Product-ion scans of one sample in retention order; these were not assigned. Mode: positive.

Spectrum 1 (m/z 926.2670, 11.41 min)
# m/z	RA %
223.0639	21
299.0612	25
355.0702	100
356.0705	34
357.0686	24
359.0296	30
371.1016	51
372.1016	19
429.0887	32
445.1194	15

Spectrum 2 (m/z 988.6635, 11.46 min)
# m/z	RA %
115.0687	4
200.1215	5
229.1431	5
533.3264	4
591.3856	4
649.4249	6
708.4523	6
903.7494	6
986.6938	4
988.6604	100

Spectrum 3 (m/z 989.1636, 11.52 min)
# m/z	RA %
87.0457	3
417.2456	3
591.3643	4
649.4152	5
707.4655	3
765.5002	3
903.7350	5
986.1722	4
986.6877	4
989.1611	100

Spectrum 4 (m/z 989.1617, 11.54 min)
# m/z	RA %
417.2468	4
475.2899	3
591.3729	4
649.4188	3
707.4523	6
881.5662	3
986.1853	5
986.6607	4
987.1765	3
989.1613	100

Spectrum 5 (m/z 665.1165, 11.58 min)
# m/z	RA %
417.2498	19
439.1990	26
475.2920	29
495.2678	100
496.2801	23
533.3221	23
551.3331	56
607.3958	19
651.4396	40
663.4620	23

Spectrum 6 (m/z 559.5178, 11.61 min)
# m/z	RA %
557.4515	10
559.5153	100

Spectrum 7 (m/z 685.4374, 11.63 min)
# m/z	RA %
683.4254	1
685.4369	100

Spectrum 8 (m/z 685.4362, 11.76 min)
# m/z	RA %
685.4363	100

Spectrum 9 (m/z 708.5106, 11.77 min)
# m/z	RA %
495.2676	66
496.2703	19
551.3293	82
552.3312	44
553.3348	12
607.3921	100
608.3951	46
663.4543	81
664.4577	47
705.4628	18

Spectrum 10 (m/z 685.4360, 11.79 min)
# m/z	RA %
553.3357	1
685.4360	100

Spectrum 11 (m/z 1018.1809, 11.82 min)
# m/z	RA %
87.0459	3
157.1220	3
533.3264	3
591.3741	3
649.4094	3
765.4979	4
823.5331	3
881.7563	3
1015.7047	6
1018.1830	100

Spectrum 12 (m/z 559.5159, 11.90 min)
# m/z	RA %
559.4338	5
559.5187	100

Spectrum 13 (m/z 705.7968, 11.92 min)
# m/z	RA %
423.2615	8
475.2886	6
481.3062	4
551.3226	7
607.3834	6
663.4634	6
690.4783	7
703.5309	5
705.8004	100

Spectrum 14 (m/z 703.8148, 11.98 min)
# m/z	RA %
423.2664	52
452.2744	39
481.2993	50
510.8346	41
533.3263	46
539.8503	39
551.3301	45
690.1301	100
690.4731	58
701.4589	40

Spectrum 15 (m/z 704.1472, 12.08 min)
# m/z	RA %
87.0448	59
283.2657	53
423.2654	44
690.1285	52
690.4570	100
690.7967	67
691.1301	67
701.4303	70

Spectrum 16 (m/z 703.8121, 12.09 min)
# m/z	RA %
690.1326	100
690.4590	73
701.4355	54

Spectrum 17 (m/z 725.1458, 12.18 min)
# m/z	RA %
423.2667	7
452.2849	9
475.2886	10
685.4364	89
686.4381	47
687.4353	6
725.1453	100

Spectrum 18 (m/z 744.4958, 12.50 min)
# m/z	RA %
200.1243	7
417.2505	6
423.2632	6
728.8265	6
744.4941	100

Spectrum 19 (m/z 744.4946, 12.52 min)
# m/z	RA %
591.3812	5
729.1494	8
742.6382	4
744.4933	100

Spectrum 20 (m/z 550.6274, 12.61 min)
# m/z	RA %
298.3459	4
550.6290	100

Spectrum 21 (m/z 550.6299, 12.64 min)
# m/z	RA %
298.3478	5
550.6290	100

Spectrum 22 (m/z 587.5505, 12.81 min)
# m/z	RA %
587.4739	6
587.5472	100

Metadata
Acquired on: maXis
Run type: blank
Method: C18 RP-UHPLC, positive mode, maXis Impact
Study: GFOP - Food - Plate23 candy complex
